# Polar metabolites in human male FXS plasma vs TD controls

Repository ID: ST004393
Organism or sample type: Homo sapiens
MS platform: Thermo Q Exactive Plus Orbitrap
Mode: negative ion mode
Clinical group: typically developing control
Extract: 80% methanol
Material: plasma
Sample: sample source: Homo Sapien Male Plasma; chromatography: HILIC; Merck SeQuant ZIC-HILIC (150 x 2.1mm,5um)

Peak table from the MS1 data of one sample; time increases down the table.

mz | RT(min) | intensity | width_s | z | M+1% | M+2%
448.206 | 2.01 | 1.3e5 | 10 | - | - | -
390.273 | 2.01 | 1.3e5 | 11 | - | - | -
257.013 | 2.01 | 1.1e5 | 6 | - | - | -
245.067 | 2.01 | 1.1e5 | 7 | - | - | -
696.470 | 2.01 | 1.1e5 | 11 | - | - | -
384.157 | 2.01 | 9.7e4 | 10 | - | - | -
415.285 | 2.01 | 9.0e4 | 7 | - | - | -
187.133 | 2.03 | 8.0e5 | 10 | - | - | -
218.097 | 2.03 | 5.6e5 | 9 | - | - | -
761.546 | 2.03 | 3.9e5 | 13 | - | - | -
614.456 | 2.03 | 3.1e5 | 15 | - | - | -
363.254 | 2.03 | 2.8e5 | 13 | - | - | -
204.946 | 2.03 | 2.7e5 | 6 | - | - | -
213.022 | 2.03 | 2.6e5 | 7 | - | - | -
764.565 | 2.03 | 2.5e5 | 16 | - | - | -
174.022 | 2.03 | 1.9e5 | 7 | - | - | -
238.157 | 2.03 | 1.6e5 | 7 | - | - | -
225.149 | 2.03 | 1.1e5 | 4 | - | - | -
313.120 | 2.04 | 5.1e5 | 9 | - | - | -
642.487 | 2.04 | 1.6e5 | 13 | - | - | -
387.254 | 2.04 | 1.1e5 | 13 | - | - | -
375.182 | 2.04 | 6.7e4 | 6 | - | - | -
453.323 | 2.05 | 6.9e5 | 13 | 1 | 33 | -
447.203 | 2.05 | 4.5e5 | 11 | - | - | -
185.118 | 2.05 | 3.8e5 | 14 | - | - | -
226.157 | 2.05 | 3.4e5 | 14 | 2 | 31 | -
193.123 | 2.05 | 3.4e5 | 11 | - | - | -
201.022 | 2.05 | 2.2e5 | 7 | - | - | -
163.076 | 2.05 | 1.6e5 | 10 | - | - | -
429.301 | 2.06 | 4.0e5 | 10 | 1 | 30 | -
253.145 | 2.06 | 2.1e5 | 10 | - | - | -
512.269 | 2.06 | 2.0e5 | 9 | - | - | -
588.440 | 2.06 | 2.0e5 | 13 | - | - | -
615.460 | 2.06 | 1.5e5 | 11 | - | - | -
400.249 | 2.06 | 1.2e5 | 10 | - | - | -
405.265 | 2.06 | 1.2e5 | 17 | - | - | -
439.307 | 2.06 | 6.5e4 | 6 | - | - | -
763.562 | 2.08 | 4.6e5 | 20 | - | - | -
735.531 | 2.08 | 2.3e5 | 11 | - | - | -
353.270 | 2.08 | 1.7e5 | 13 | - | - | -
619.289 | 2.08 | 5.5e5 | 9 | 1 | 29 | -
616.471 | 2.08 | 3.3e5 | 21 | 1 | 51 | -
341.270 | 2.08 | 2.4e5 | 10 | - | - | -
597.305 | 2.08 | 2.1e5 | 11 | - | - | -
351.254 | 2.08 | 2.1e5 | 17 | - | - | -
464.315 | 2.08 | 1.8e5 | 9 | - | - | -
526.295 | 2.08 | 1.6e5 | 11 | - | - | -
521.348 | 2.08 | 1.3e5 | 17 | - | - | -
314.123 | 2.08 | 9.3e4 | 7 | - | - | -
605.442 | 2.08 | 9.3e4 | 9 | - | - | -
621.304 | 2.08 | 8.1e4 | 9 | - | - | -
381.265 | 2.08 | 8.1e4 | 7 | - | - | -
623.453 | 2.08 | 8.0e4 | 9 | - | - | -
643.490 | 2.08 | 7.9e4 | 9 | - | - | -
357.265 | 2.08 | 7.8e4 | 6 | - | - | -
167.107 | 2.10 | 7.3e5 | 11 | - | - | -
157.086 | 2.10 | 3.7e5 | 10 | - | - | -
149.096 | 2.10 | 1.8e5 | 9 | - | - | -
229.017 | 2.10 | 1.4e5 | 6 | - | - | -
507.224 | 2.11 | 5.7e5 | 8 | 1 | 25 | -
628.326 | 2.11 | 5.0e5 | 10 | 1 | 38 | -
498.290 | 2.11 | 4.9e5 | 8 | - | - | -
339.254 | 2.11 | 2.7e5 | 13 | - | - | -
283.028 | 2.11 | 2.4e5 | 8 | - | - | -
595.289 | 2.11 | 2.3e5 | 10 | 1 | 31 | -
502.295 | 2.11 | 1.8e5 | 10 | - | - | -
599.321 | 2.11 | 1.4e5 | 7 | - | - | -
379.286 | 2.11 | 1.3e5 | 9 | - | - | -
355.249 | 2.11 | 9.2e4 | 13 | - | - | -
625.468 | 2.11 | 8.3e4 | 7 | - | - | -
259.028 | 2.11 | 6.4e4 | 6 | - | - | -
199.006 | 2.13 | 7.7e5 | 9 | - | - | -
449.255 | 2.13 | 6.0e5 | 9 | 1 | 31 | -
165.040 | 2.13 | 5.3e5 | 10 | - | - | -
217.017 | 2.13 | 5.3e5 | 10 | - | - | -
463.284 | 2.13 | 5.0e5 | 11 | - | - | -
337.239 | 2.13 | 1.7e5 | 23 | - | - | -
176.130 | 2.13 | 1.4e5 | 6 | - | - | -
244.041 | 2.13 | 1.4e5 | 8 | - | - | -
253.108 | 2.13 | 1.4e5 | 9 | - | - | -
135.970 | 2.13 | 1.3e5 | 6 | - | - | -
327.254 | 2.13 | 1.1e5 | 7 | - | - | -
387.185 | 2.13 | 4.3e5 | 9 | 1 | 24 | -
385.169 | 2.13 | 3.1e5 | 17 | 1 | 22 | -
497.276 | 2.13 | 2.2e5 | 8 | - | - | -
481.236 | 2.13 | 1.7e5 | 11 | - | - | -
436.283 | 2.13 | 1.5e5 | 10 | - | - | -
484.259 | 2.13 | 1.5e5 | 11 | - | - | -
498.263 | 2.13 | 1.3e5 | 7 | - | - | -
474.263 | 2.13 | 1.1e5 | 10 | - | - | -
598.309 | 2.13 | 9.3e4 | 7 | - | - | -
503.322 | 2.13 | 6.5e4 | 7 | - | - | -
165.091 | 2.15 | 8.4e5 | 10 | - | - | -
78.958 | 2.15 | 6.6e5 | 7 | - | - | -
149.046 | 2.15 | 5.3e5 | 14 | - | - | -
189.077 | 2.15 | 5.2e5 | 14 | - | - | -
177.077 | 2.15 | 4.8e5 | 8 | - | - | -
213.089 | 2.15 | 4.1e5 | 13 | - | - | -
210.078 | 2.15 | 4.0e5 | 16 | - | - | -
96.055 | 2.15 | 3.8e5 | 17 | - | - | -
111.055 | 2.15 | 3.4e5 | 24 | - | - | -
135.030 | 2.15 | 3.3e5 | 14 | - | - | -
185.083 | 2.15 | 3.0e5 | 13 | - | - | -
200.093 | 2.15 | 2.9e5 | 11 | - | - | -
212.094 | 2.15 | 2.8e5 | 6 | - | - | -
135.055 | 2.15 | 2.8e5 | 17 | - | - | -
164.046 | 2.15 | 2.7e5 | 7 | - | - | -
201.077 | 2.15 | 2.5e5 | 11 | - | - | -
120.019 | 2.15 | 2.5e5 | 13 | - | - | -
164.082 | 2.15 | 2.5e5 | 23 | - | - | -
135.066 | 2.15 | 2.5e5 | 4 | - | - | -
191.057 | 2.15 | 2.4e5 | 7 | - | - | -
483.252 | 2.15 | 2.3e5 | 11 | - | - | -
146.054 | 2.15 | 2.2e5 | 14 | - | - | -
188.057 | 2.15 | 2.2e5 | 10 | - | - | -
499.292 | 2.15 | 2.2e5 | 10 | - | - | -
174.066 | 2.15 | 2.0e5 | 11 | - | - | -
156.056 | 2.15 | 2.0e5 | 13 | - | - | -
188.130 | 2.15 | 1.7e5 | 6 | - | - | -
179.056 | 2.15 | 1.6e5 | 11 | - | - | -
110.043 | 2.15 | 1.6e5 | 7 | - | - | -
230.104 | 2.15 | 1.4e5 | 8 | - | - | -
151.061 | 2.15 | 1.4e5 | 6 | - | - | -
176.057 | 2.15 | 1.4e5 | 13 | - | - | -
193.072 | 2.15 | 1.4e5 | 6 | - | - | -
522.357 | 2.15 | 3.7e5 | 12 | 1 | 39 | -
542.326 | 2.15 | 3.3e5 | 12 | 1 | 41 | -
630.342 | 2.15 | 1.9e5 | 11 | - | - | -
492.310 | 2.15 | 1.7e5 | 14 | 1 | 48 | -
571.345 | 2.15 | 1.6e5 | 11 | - | - | -
566.347 | 2.15 | 1.5e5 | 13 | - | - | -
490.295 | 2.15 | 1.5e5 | 13 | - | - | -
496.282 | 2.15 | 1.2e5 | 13 | - | - | -
485.267 | 2.15 | 1.2e5 | 8 | - | - | -
226.067 | 2.15 | 1.0e5 | 7 | - | - | -
461.268 | 2.17 | 5.4e5 | 12 | 1 | 33 | -
120.065 | 2.17 | 4.6e5 | 112 | - | - | -
488.279 | 2.17 | 3.4e5 | 10 | - | - | -
225.060 | 2.17 | 3.2e5 | 11 | - | - | -
568.363 | 2.17 | 2.7e5 | 11 | - | - | -
361.166 | 2.17 | 2.4e5 | 7 | - | - | -
182.632 | 2.17 | 1.5e5 | 7 | - | - | -
287.612 | 2.17 | 1.2e5 | 6 | - | - | -
528.310 | 2.17 | 9.6e4 | 4 | - | - | -
504.310 | 2.18 | 4.6e5 | 10 | 1 | 32 | -
520.342 | 2.18 | 3.2e5 | 12 | - | - | -
242.997 | 2.18 | 2.8e5 | 10 | - | - | -
602.310 | 2.18 | 2.4e5 | 13 | 1 | 35 | -
579.342 | 2.18 | 2.2e5 | 11 | - | - | -
492.250 | 2.18 | 2.2e5 | 13 | - | - | -
423.252 | 2.18 | 2.1e5 | 11 | 1 | 23 | -
506.326 | 2.18 | 1.9e5 | 10 | - | - | -
556.281 | 2.18 | 1.6e5 | 11 | - | - | -
241.084 | 2.18 | 1.2e5 | 10 | - | - | -
494.266 | 2.18 | 1.1e5 | 13 | - | - | -
251.105 | 2.18 | 9.8e4 | 13 | - | - | -
574.316 | 2.18 | 8.3e4 | 10 | - | - | -
460.258 | 2.20 | 8.1e5 | 12 | - | - | -
540.331 | 2.20 | 7.3e5 | 10 | 1 | 26 | -
570.342 | 2.20 | 4.6e5 | 11 | - | - | -
550.316 | 2.20 | 4.3e5 | 10 | 1 | 30 | -
180.019 | 2.20 | 3.1e5 | 11 | - | - | -
559.334 | 2.20 | 2.3e5 | 12 | - | - | -
187.031 | 2.20 | 1.5e5 | 6 | - | - | -
146.024 | 2.20 | 1.1e5 | 6 | - | - | -
286.724 | 2.20 | 1.0e5 | 6 | - | - | -
288.620 | 2.20 | 4.5e5 | 10 | - | - | -
503.301 | 2.20 | 1.5e5 | 13 | - | - | -
455.219 | 2.20 | 1.4e5 | 13 | - | - | -
417.264 | 2.20 | 6.7e4 | 8 | - | - | -
167.037 | 2.22 | 5.1e5 | 7 | - | - | -
468.250 | 2.22 | 4.8e5 | 10 | 1 | 23 | -
578.311 | 2.22 | 3.1e5 | 11 | 1 | 37 | -
555.342 | 2.22 | 2.4e5 | 11 | - | - | -
94.003 | 2.22 | 2.4e5 | 10 | - | - | -
76.003 | 2.22 | 2.1e5 | 10 | - | - | -
156.115 | 2.22 | 1.6e5 | 10 | - | - | -
200.129 | 2.22 | 1.3e5 | 7 | - | - | -
176.082 | 2.22 | 1.3e5 | 6 | - | - | -
464.278 | 2.22 | 6.4e5 | 10 | 1 | 24 | -
564.331 | 2.22 | 3.8e5 | 11 | 1 | 35 | -
229.108 | 2.22 | 2.3e5 | 7 | - | - | -
647.319 | 2.22 | 2.2e5 | 8 | 1 | 35 | -
419.257 | 2.22 | 1.7e5 | 20 | - | - | -
508.341 | 2.22 | 1.6e5 | 13 | - | - | -
446.291 | 2.22 | 1.5e5 | 14 | - | - | -
568.326 | 2.22 | 1.2e5 | 13 | - | - | -
682.340 | 2.22 | 1.0e5 | 7 | - | - | -
489.282 | 2.22 | 9.9e4 | 11 | - | - | -
482.077 | 2.22 | 9.8e4 | 10 | - | - | -
485.041 | 2.22 | 9.4e4 | 11 | - | - | -
547.201 | 2.22 | 7.9e4 | 6 | - | - | -
538.315 | 2.22 | 7.2e4 | 10 | - | - | -
569.365 | 2.22 | 7.0e4 | 11 | - | - | -
554.311 | 2.24 | 7.0e5 | 11 | 1 | 36 | -
79.956 | 2.24 | 5.5e5 | 11 | - | - | -
407.221 | 2.24 | 3.7e5 | 9 | - | - | -
542.309 | 2.24 | 2.9e5 | 11 | 1 | 26 | -
79.955 | 2.24 | 2.7e5 | 11 | - | - | -
151.039 | 2.24 | 1.3e5 | 10 | - | - | -
